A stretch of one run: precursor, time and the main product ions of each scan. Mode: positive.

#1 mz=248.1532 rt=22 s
85.031; 100 / 103.040; 13 / 118.088; 22 / 119.092; 4 / 132.079; 7 / 144.106; 4 / 248.153; 27.

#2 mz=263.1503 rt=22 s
81.047; 7 / 85.031; 33 / 90.058; 57 / 122.075; 10 / 132.080; 100 / 137.048; 4 / 145.051; 5.

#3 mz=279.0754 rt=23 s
86.098; 31 / 90.059; 40 / 104.109; 24 / 124.079; 16 / 132.079; 100 / 136.050; 84 / 154.058; 20 / 162.116; 53 / 186.011; 20 / 221.023; 23.

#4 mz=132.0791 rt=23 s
86.099; 6 / 87.058; 15 / 87.081; 7 / 90.057; 100 / 114.069; 7 / 132.079; 81.

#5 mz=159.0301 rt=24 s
81.017; 19 / 83.051; 100 / 84.050; 16 / 85.030; 12 / 101.063; 65 / 102.093; 15 / 103.042; 27 / 114.066; 19 / 115.068; 19 / 159.032; 39.

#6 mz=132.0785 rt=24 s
86.099; 6 / 87.057; 16 / 87.081; 6 / 90.057; 100 / 114.068; 7 / 132.078; 80.

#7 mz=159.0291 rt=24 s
79.024; 23 / 80.026; 26 / 83.050; 53 / 100.080; 33 / 101.062; 100 / 102.064; 20 / 102.095; 29 / 103.041; 23 / 110.014; 26 / 123.016; 38.

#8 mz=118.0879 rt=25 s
85.052; 9 / 100.114; 15 / 101.119; 6 / 118.089; 100.

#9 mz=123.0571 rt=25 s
78.036; 11 / 80.051; 79 / 96.046; 17 / 123.057; 100.

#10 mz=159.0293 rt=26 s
79.022; 31 / 83.050; 90 / 95.052; 41 / 99.019; 27 / 101.046; 35 / 101.061; 100 / 102.092; 48 / 103.040; 91 / 149.066; 15.

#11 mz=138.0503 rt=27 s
82.042; 26 / 92.027; 6 / 94.042; 37 / 110.037; 100 / 111.039; 6 / 119.037; 77 / 120.040; 6 / 138.050; 21.

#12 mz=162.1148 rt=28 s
84.047; 12 / 85.031; 34 / 85.049; 5 / 102.057; 5 / 102.094; 16 / 103.040; 21 / 113.026; 2 / 116.053; 2 / 130.055; 4 / 162.116; 100.

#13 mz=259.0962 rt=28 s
80.052; 19 / 96.047; 5 / 123.058; 100 / 124.061; 5 / 137.048; 40.

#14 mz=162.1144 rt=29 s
83.052; 3 / 84.047; 17 / 85.030; 39 / 86.012; 3 / 88.053; 3 / 93.071; 3 / 101.970; 2 / 102.092; 27 / 103.041; 20 / 162.115; 100.

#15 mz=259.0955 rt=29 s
80.052; 23 / 96.046; 6 / 123.057; 100 / 124.060; 6 / 137.047; 50.

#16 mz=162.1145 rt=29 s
84.045; 11 / 85.031; 37 / 86.031; 6 / 98.092; 3 / 102.092; 41 / 103.043; 35 / 116.073; 3 / 123.046; 3 / 149.086; 3 / 162.115; 100.

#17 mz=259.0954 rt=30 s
80.051; 18 / 85.031; 6 / 96.047; 6 / 123.057; 100 / 124.059; 6 / 137.047; 46 / 138.047; 4.

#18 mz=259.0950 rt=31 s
80.051; 13 / 85.030; 6 / 96.047; 5 / 110.035; 5 / 123.057; 100 / 124.060; 6 / 137.047; 50.

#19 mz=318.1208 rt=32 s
91.056; 15 / 110.037; 6 / 119.050; 5 / 123.046; 16 / 136.077; 22 / 137.048; 100 / 138.051; 7 / 153.046; 6 / 165.056; 5 / 182.085; 5.

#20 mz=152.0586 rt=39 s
82.019; 10 / 82.041; 10 / 105.005; 19 / 109.053; 18 / 110.037; 72 / 118.038; 17 / 123.015; 15 / 135.032; 91 / 137.045; 16 / 152.059; 100.

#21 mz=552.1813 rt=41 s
135.033; 4 / 137.047; 20 / 152.059; 100 / 153.056; 12 / 329.041; 7.

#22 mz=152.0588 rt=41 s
80.026; 11 / 82.015; 15 / 82.045; 13 / 94.070; 17 / 105.008; 25 / 110.037; 29 / 123.021; 13 / 128.047; 13 / 135.033; 73 / 152.059; 100.

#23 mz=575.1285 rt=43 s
76.030; 14 / 97.031; 20 / 136.066; 19 / 137.048; 57 / 152.055; 11 / 174.039; 37 / 176.007; 11 / 178.116; 11 / 191.058; 10 / 307.046; 100.

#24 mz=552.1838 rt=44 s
110.039; 6 / 135.033; 14 / 137.047; 18 / 152.059; 100 / 153.043; 11 / 229.025; 4 / 329.043; 7.

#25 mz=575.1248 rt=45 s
76.024; 16 / 126.023; 18 / 137.047; 100 / 174.041; 28 / 273.126; 12 / 306.083; 11 / 307.047; 83 / 308.044; 31 / 309.042; 16 / 343.879; 13.

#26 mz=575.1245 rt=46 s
76.042; 18 / 113.060; 18 / 136.062; 84 / 137.048; 100 / 162.027; 18 / 174.042; 38 / 218.981; 17 / 231.981; 21 / 245.063; 21 / 307.044; 75.

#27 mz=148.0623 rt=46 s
82.068; 8 / 84.047; 100 / 84.084; 18 / 85.033; 10 / 93.056; 12 / 94.065; 7 / 103.055; 18 / 105.047; 7 / 131.056; 8 / 145.013; 8.

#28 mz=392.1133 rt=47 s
76.024; 9 / 83.061; 6 / 84.047; 22 / 86.991; 10 / 97.013; 11 / 110.035; 8 / 116.017; 11 / 137.048; 100 / 142.033; 22 / 245.060; 9.

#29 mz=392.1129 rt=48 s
76.023; 30 / 84.046; 16 / 84.962; 13 / 85.030; 10 / 86.991; 7 / 114.040; 6 / 116.017; 7 / 137.048; 100 / 187.056; 7 / 245.061; 14.

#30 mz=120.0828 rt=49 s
91.056; 21 / 93.073; 10 / 95.051; 10 / 103.056; 100 / 105.046; 22 / 120.082; 72.

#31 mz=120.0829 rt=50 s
77.041; 5 / 91.056; 18 / 93.073; 9 / 95.050; 13 / 103.056; 100 / 104.060; 6 / 105.047; 16 / 120.083; 67.

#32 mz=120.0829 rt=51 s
91.056; 15 / 93.072; 9 / 95.052; 12 / 103.056; 100 / 105.047; 22 / 120.083; 62.

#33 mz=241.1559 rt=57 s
84.083; 26 / 98.979; 9 / 105.041; 11 / 114.057; 9 / 120.085; 17 / 128.108; 12 / 165.994; 12 / 176.087; 9 / 196.105; 25 / 241.159; 100.

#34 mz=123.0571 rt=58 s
78.036; 10 / 80.052; 95 / 96.046; 21 / 123.057; 100.

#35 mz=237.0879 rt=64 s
83.980; 20 / 93.067; 22 / 118.071; 30 / 127.035; 19 / 132.047; 52 / 136.076; 29 / 146.061; 100 / 164.987; 52 / 196.113; 25 / 237.086; 37.

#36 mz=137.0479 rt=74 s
79.059; 11 / 82.044; 7 / 94.041; 7 / 110.036; 17 / 111.042; 10 / 112.055; 9 / 119.037; 49 / 121.102; 4 / 123.064; 6 / 137.049; 100.

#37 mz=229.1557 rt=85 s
85.031; 100 / 86.100; 17 / 98.954; 16 / 112.075; 16 / 142.092; 26 / 156.086; 29 / 178.982; 19 / 181.953; 19 / 189.974; 17 / 229.152; 45.

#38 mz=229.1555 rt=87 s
74.957; 8 / 85.030; 100 / 90.948; 12 / 91.057; 11 / 121.101; 8 / 136.954; 30 / 154.080; 8 / 155.076; 10 / 156.064; 8 / 229.157; 22.

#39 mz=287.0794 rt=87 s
83.051; 13 / 94.042; 11 / 95.028; 15 / 112.052; 78 / 128.984; 13 / 131.087; 10 / 131.944; 10 / 135.862; 10 / 136.065; 100 / 138.064; 11.

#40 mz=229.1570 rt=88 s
85.030; 100 / 130.146; 14 / 136.061; 12 / 136.956; 18 / 142.088; 31 / 156.085; 18 / 162.971; 14 / 163.944; 20 / 167.072; 15 / 171.066; 13.

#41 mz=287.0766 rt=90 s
95.025; 22 / 103.080; 16 / 112.053; 65 / 136.062; 100 / 139.007; 17 / 171.995; 19 / 188.930; 32 / 190.957; 17 / 233.080; 15 / 266.905; 17.

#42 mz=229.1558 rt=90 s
74.954; 10 / 80.050; 10 / 81.035; 10 / 81.075; 8 / 85.030; 100 / 90.951; 21 / 100.970; 11 / 173.026; 10 / 203.941; 9 / 218.996; 9.

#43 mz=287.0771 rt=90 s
95.028; 18 / 112.051; 90 / 113.040; 25 / 131.071; 13 / 136.065; 100 / 169.070; 14 / 172.040; 12 / 188.925; 16 / 190.102; 21 / 228.984; 14.

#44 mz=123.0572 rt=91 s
78.036; 11 / 80.052; 84 / 96.046; 17 / 123.058; 100.

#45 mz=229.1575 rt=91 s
85.030; 100 / 95.090; 15 / 96.997; 17 / 105.942; 16 / 136.955; 53 / 156.084; 25 / 177.003; 15 / 178.973; 16 / 183.064; 15 / 229.159; 25.

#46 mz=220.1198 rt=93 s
90.058; 19 / 96.081; 17 / 98.026; 19 / 116.038; 34 / 124.079; 62 / 136.955; 13 / 149.014; 18 / 184.100; 52 / 202.109; 59 / 220.124; 100.

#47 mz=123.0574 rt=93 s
78.036; 11 / 80.052; 82 / 96.046; 19 / 106.031; 4 / 123.058; 100.

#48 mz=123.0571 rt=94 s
78.035; 10 / 80.051; 89 / 96.046; 20 / 123.057; 100.

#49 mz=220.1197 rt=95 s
84.960; 31 / 90.056; 75 / 98.025; 30 / 116.035; 29 / 120.015; 27 / 124.078; 100 / 137.050; 32 / 149.029; 31 / 184.100; 45 / 220.121; 76.

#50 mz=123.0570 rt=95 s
78.035; 7 / 80.051; 74 / 96.046; 15 / 106.030; 4 / 123.057; 100.

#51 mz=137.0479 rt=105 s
91.057; 16 / 94.042; 8 / 94.076; 13 / 98.060; 5 / 108.960; 24 / 110.037; 11 / 119.037; 9 / 120.004; 10 / 137.049; 100.

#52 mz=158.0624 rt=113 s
84.962; 13 / 107.951; 15 / 113.967; 20 / 115.053; 13 / 129.052; 12 / 130.067; 100 / 132.078; 13 / 133.035; 33 / 136.953; 15 / 158.065; 20.

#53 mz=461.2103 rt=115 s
97.030; 11 / 136.071; 11 / 148.059; 10 / 162.082; 19 / 187.993; 11 / 242.101; 100 / 243.104; 18 / 252.072; 18 / 253.079; 13 / 398.026; 10.

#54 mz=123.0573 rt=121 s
78.036; 6 / 80.052; 74 / 95.061; 3 / 96.047; 13 / 106.033; 6 / 123.058; 100.

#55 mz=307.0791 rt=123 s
76.040; 13 / 123.058; 30 / 135.034; 44 / 136.064; 100 / 141.101; 12 / 150.079; 19 / 152.059; 34 / 153.042; 42 / 188.030; 12 / 212.992; 13.

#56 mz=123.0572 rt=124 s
78.036; 12 / 80.051; 84 / 96.046; 18 / 123.057; 100.

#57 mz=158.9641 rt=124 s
81.038; 12 / 90.949; 41 / 92.015; 14 / 99.020; 14 / 103.054; 13 / 106.979; 14 / 110.980; 13 / 121.035; 16 / 130.066; 100 / 146.964; 13.

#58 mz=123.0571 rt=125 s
78.036; 14 / 80.052; 96 / 96.047; 23 / 106.031; 5 / 123.057; 100.

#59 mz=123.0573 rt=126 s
78.036; 14 / 80.052; 100 / 96.046; 26 / 106.031; 6 / 123.057; 96.

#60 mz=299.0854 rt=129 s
79.057; 17 / 92.054; 8 / 108.048; 9 / 119.036; 28 / 124.089; 9 / 136.064; 100 / 175.027; 14 / 226.161; 13 / 258.062; 9 / 268.980; 10.

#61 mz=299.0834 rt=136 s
79.056; 5 / 84.045; 6 / 84.082; 5 / 86.098; 8 / 97.029; 6 / 110.071; 4 / 119.035; 22 / 136.063; 100 / 137.051; 10 / 152.056; 5.

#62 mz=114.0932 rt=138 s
79.055; 3 / 84.066; 4 / 89.042; 3 / 90.950; 16 / 96.080; 19 / 97.064; 5 / 100.947; 4 / 108.960; 4 / 114.093; 100.

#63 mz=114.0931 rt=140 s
79.056; 19 / 86.068; 1 / 87.046; 1 / 90.948; 4 / 95.050; 2 / 96.083; 15 / 97.067; 5 / 97.087; 2 / 104.075; 1 / 114.093; 100.

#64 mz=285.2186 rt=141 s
81.073; 26 / 123.119; 28 / 146.085; 26 / 156.070; 44 / 159.093; 58 / 184.135; 33 / 185.096; 28 / 186.104; 29 / 214.099; 100 / 285.217; 32.

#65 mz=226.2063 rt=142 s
79.056; 25 / 81.071; 31 / 84.046; 23 / 84.082; 25 / 85.069; 28 / 95.088; 22 / 114.094; 100 / 123.121; 70 / 211.183; 46 / 226.205; 50.

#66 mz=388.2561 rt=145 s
80.050; 51 / 83.052; 44 / 84.048; 72 / 89.063; 95 / 107.053; 34 / 127.034; 59 / 133.088; 59 / 184.076; 58 / 283.147; 81 / 371.231; 100.

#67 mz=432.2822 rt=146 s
84.047; 45 / 85.067; 25 / 86.098; 45 / 87.104; 26 / 89.061; 60 / 125.002; 32 / 133.089; 33 / 184.075; 88 / 415.255; 100 / 432.281; 45.

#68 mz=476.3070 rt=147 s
81.036; 19 / 84.047; 33 / 86.099; 69 / 89.061; 22 / 91.055; 22 / 104.109; 28 / 116.019; 21 / 125.001; 29 / 184.076; 100 / 459.275; 24.

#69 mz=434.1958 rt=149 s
76.023; 41 / 79.055; 41 / 84.047; 45 / 86.098; 90 / 95.087; 30 / 104.108; 37 / 116.019; 39 / 125.002; 60 / 184.075; 100 / 187.114; 28.

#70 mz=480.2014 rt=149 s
76.024; 29 / 81.072; 26 / 84.046; 75 / 86.099; 54 / 116.018; 20 / 125.002; 44 / 142.032; 21 / 177.035; 42 / 184.075; 100 / 331.134; 40.

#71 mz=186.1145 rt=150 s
79.057; 28 / 80.052; 23 / 84.046; 53 / 84.070; 15 / 84.082; 18 / 91.057; 15 / 119.069; 14 / 122.100; 22 / 140.109; 100 / 186.117; 51.

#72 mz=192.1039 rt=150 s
79.058; 6 / 106.066; 5 / 107.067; 5 / 108.079; 10 / 134.062; 22 / 149.086; 13 / 150.094; 26 / 174.094; 6 / 181.072; 15 / 192.105; 100.

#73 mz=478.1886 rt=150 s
76.023; 58 / 84.047; 100 / 86.098; 44 / 91.057; 24 / 104.109; 28 / 125.002; 26 / 184.074; 55 / 285.128; 25 / 331.132; 46 / 478.187; 23.

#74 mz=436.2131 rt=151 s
76.023; 34 / 84.047; 100 / 86.098; 22 / 87.028; 23 / 116.018; 43 / 159.086; 58 / 162.025; 28 / 184.074; 38 / 287.146; 22 / 436.212; 33.

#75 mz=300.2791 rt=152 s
81.073; 36 / 85.030; 35 / 91.056; 25 / 105.069; 27 / 123.119; 22 / 127.083; 24 / 140.144; 54 / 209.155; 72 / 235.169; 100 / 300.281; 49.

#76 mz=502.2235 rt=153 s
76.024; 100 / 81.072; 45 / 84.047; 82 / 91.057; 39 / 130.051; 47 / 131.086; 55 / 142.034; 54 / 162.024; 41 / 179.053; 36 / 308.095; 49.

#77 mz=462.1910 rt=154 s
76.024; 33 / 84.047; 100 / 85.041; 22 / 95.086; 22 / 116.019; 20 / 130.052; 20 / 131.047; 28 / 177.034; 46 / 184.073; 31 / 462.195; 33.

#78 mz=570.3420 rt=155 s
86.099; 42 / 104.109; 28 / 125.002; 31 / 184.076; 100 / 185.079; 6 / 552.332; 5 / 570.340; 13.

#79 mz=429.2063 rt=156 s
79.057; 12 / 86.098; 46 / 98.988; 13 / 104.109; 44 / 105.114; 14 / 125.000; 44 / 184.074; 100 / 185.078; 15 / 258.110; 20 / 412.216; 22.

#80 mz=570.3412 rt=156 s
86.099; 51 / 104.108; 37 / 125.002; 39 / 184.075; 100 / 570.339; 16.

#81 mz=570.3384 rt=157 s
86.098; 41 / 98.986; 9 / 104.109; 30 / 125.002; 39 / 184.075; 100 / 185.079; 7 / 552.330; 5 / 570.340; 10.

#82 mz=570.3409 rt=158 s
86.099; 60 / 91.056; 6 / 98.985; 11 / 104.109; 36 / 125.003; 34 / 184.075; 100 / 185.078; 12 / 552.336; 9 / 568.327; 18 / 570.341; 7.

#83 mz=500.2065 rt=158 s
84.047; 80 / 91.057; 39 / 105.070; 46 / 129.071; 33 / 133.102; 82 / 158.031; 38 / 162.023; 47 / 177.036; 100 / 231.044; 31 / 500.205; 41.

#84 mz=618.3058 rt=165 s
81.037; 14 / 81.072; 15 / 84.047; 14 / 86.098; 62 / 104.109; 27 / 109.103; 17 / 125.001; 45 / 139.113; 15 / 184.074; 100 / 211.136; 19.

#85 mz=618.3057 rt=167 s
76.023; 11 / 79.057; 10 / 81.071; 12 / 86.098; 52 / 104.109; 26 / 109.104; 9 / 125.001; 51 / 139.115; 9 / 184.075; 100 / 211.130; 10.

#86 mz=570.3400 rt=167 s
86.098; 49 / 91.056; 10 / 98.984; 6 / 104.110; 22 / 125.001; 30 / 184.075; 100 / 185.079; 10 / 534.318; 6 / 568.323; 6 / 570.343; 10.

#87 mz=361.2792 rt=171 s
83.086; 5 / 84.084; 8 / 85.030; 100 / 86.035; 8 / 91.056; 7 / 129.080; 5 / 144.104; 7 / 181.114; 6 / 361.278; 14.

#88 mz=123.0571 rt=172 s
78.037; 10 / 79.043; 6 / 80.051; 67 / 96.048; 21 / 106.029; 5 / 108.011; 3 / 123.058; 100.

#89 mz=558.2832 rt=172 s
79.057; 33 / 81.072; 37 / 86.098; 50 / 93.073; 47 / 98.986; 24 / 104.108; 32 / 105.073; 23 / 125.002; 54 / 184.075; 100 / 558.289; 36.

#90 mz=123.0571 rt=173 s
78.036; 6 / 80.052; 93 / 81.055; 7 / 96.045; 24 / 123.057; 100.

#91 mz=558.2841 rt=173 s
79.056; 71 / 81.073; 23 / 86.099; 55 / 91.057; 48 / 93.070; 23 / 98.986; 44 / 105.072; 33 / 119.087; 26 / 124.999; 45 / 184.075; 100.

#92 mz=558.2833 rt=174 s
79.055; 27 / 81.074; 24 / 86.098; 59 / 91.055; 25 / 93.072; 38 / 98.986; 43 / 104.109; 34 / 105.073; 35 / 119.084; 17 / 184.075; 100.

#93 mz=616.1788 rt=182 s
483.130; 11 / 484.135; 5 / 496.157; 6 / 497.144; 36 / 498.151; 100 / 499.154; 31 / 555.171; 6 / 557.165; 84 / 558.169; 25 / 616.178; 71.

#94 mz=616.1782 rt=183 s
483.127; 12 / 496.153; 7 / 497.145; 42 / 498.150; 100 / 499.154; 31 / 500.154; 6 / 557.164; 73 / 558.168; 29 / 559.172; 5 / 616.178; 63.

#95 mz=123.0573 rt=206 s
79.964; 3 / 80.052; 52 / 95.064; 3 / 96.046; 23 / 123.057; 100.

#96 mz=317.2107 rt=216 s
81.073; 9 / 91.056; 13 / 106.088; 8 / 143.084; 8 / 175.058; 8 / 199.934; 8 / 201.166; 10 / 202.146; 13 / 272.237; 10 / 317.210; 100.

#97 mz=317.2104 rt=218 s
81.073; 39 / 91.054; 37 / 93.072; 27 / 107.052; 19 / 117.073; 27 / 128.065; 31 / 143.085; 22 / 153.075; 20 / 184.076; 20 / 317.209; 100.

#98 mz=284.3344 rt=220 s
80.050; 9 / 111.087; 12 / 123.119; 9 / 129.072; 7 / 154.951; 13 / 173.135; 9 / 228.897; 6 / 229.961; 8 / 281.902; 9 / 284.336; 100.

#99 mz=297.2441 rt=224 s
79.057; 100 / 81.035; 53 / 81.073; 83 / 91.058; 38 / 93.072; 55 / 95.088; 69 / 97.068; 48 / 107.090; 40 / 109.101; 39 / 277.216; 38.

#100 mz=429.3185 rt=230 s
86.097; 8 / 104.108; 7 / 119.086; 8 / 123.056; 5 / 125.000; 10 / 132.081; 5 / 167.979; 4 / 184.076; 11 / 322.357; 4 / 429.318; 100.

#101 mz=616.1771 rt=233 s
89.061; 19 / 125.001; 18 / 184.077; 34 / 483.133; 17 / 497.145; 30 / 498.151; 97 / 499.150; 20 / 557.163; 100 / 558.171; 25 / 616.180; 60.

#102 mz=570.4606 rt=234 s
81.074; 30 / 86.098; 42 / 89.062; 100 / 104.109; 33 / 125.000; 21 / 133.088; 59 / 184.075; 56 / 371.223; 26 / 426.335; 43 / 570.463; 61.

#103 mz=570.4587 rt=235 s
86.062; 26 / 86.099; 40 / 89.062; 100 / 98.986; 23 / 118.091; 21 / 133.087; 29 / 134.098; 30 / 184.071; 35 / 371.232; 32 / 570.460; 60.

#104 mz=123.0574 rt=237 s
78.036; 18 / 80.051; 85 / 81.053; 5 / 96.046; 21 / 123.058; 100.

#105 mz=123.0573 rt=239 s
78.035; 17 / 80.051; 78 / 96.046; 8 / 106.029; 5 / 123.058; 100.

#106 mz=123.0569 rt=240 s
78.036; 14 / 80.052; 63 / 81.056; 4 / 96.046; 20 / 106.029; 4 / 123.058; 100.

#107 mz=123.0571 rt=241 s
78.037; 9 / 80.051; 70 / 81.056; 3 / 95.061; 3 / 96.046; 13 / 106.028; 3 / 123.057; 100.

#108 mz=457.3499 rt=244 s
86.100; 10 / 105.070; 3 / 123.058; 3 / 125.003; 7 / 140.983; 3 / 149.012; 4 / 184.073; 12 / 197.080; 3 / 348.879; 3 / 457.351; 100.

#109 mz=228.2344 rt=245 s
84.082; 11 / 85.086; 10 / 97.066; 11 / 118.970; 9 / 126.132; 10 / 132.959; 10 / 137.134; 11 / 176.984; 8 / 183.124; 8 / 228.236; 100.

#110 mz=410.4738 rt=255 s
79.057; 2 / 85.048; 3 / 98.984; 3 / 113.002; 15 / 124.088; 3 / 125.000; 3 / 155.065; 2 / 184.071; 7 / 270.319; 2 / 410.474; 100.

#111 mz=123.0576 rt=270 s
78.036; 7 / 80.052; 72 / 96.046; 15 / 123.057; 100.

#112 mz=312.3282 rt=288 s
80.052; 10 / 83.091; 10 / 84.081; 14 / 92.051; 23 / 108.049; 12 / 110.058; 11 / 156.080; 33 / 230.096; 10 / 242.256; 11 / 312.325; 100.

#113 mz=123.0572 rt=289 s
78.035; 9 / 80.052; 55 / 81.055; 2 / 83.062; 3 / 96.046; 18 / 106.031; 5 / 123.057; 100.

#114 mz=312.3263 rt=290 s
92.050; 60 / 99.056; 17 / 103.064; 13 / 108.046; 42 / 145.068; 12 / 156.014; 22 / 156.081; 47 / 157.090; 18 / 175.078; 15 / 312.327; 100.

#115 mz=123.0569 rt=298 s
78.036; 5 / 80.052; 72 / 81.057; 4 / 83.060; 3 / 96.047; 17 / 106.030; 7 / 123.057; 100.

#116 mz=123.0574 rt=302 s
78.034; 3 / 80.051; 39 / 82.071; 2 / 96.046; 11 / 105.043; 2 / 123.058; 100.

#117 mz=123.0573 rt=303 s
78.036; 5 / 80.051; 93 / 83.061; 5 / 95.068; 4 / 96.047; 24 / 106.033; 4 / 123.057; 100.

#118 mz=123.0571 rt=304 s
78.036; 10 / 80.051; 78 / 96.046; 17 / 106.030; 4 / 123.057; 100.

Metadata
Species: Mus musculus
Mass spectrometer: maXis
Preparation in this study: Two-step extraction: 50% methanol then 3:1 dichloromethane:methanol. Kinetex C8 50x2.1 mm column, water and acetonitrile with 0.1% formic acid, maXis QTOF mass spectrometer.
Material: heart tissue
Health: uninfected control
Project: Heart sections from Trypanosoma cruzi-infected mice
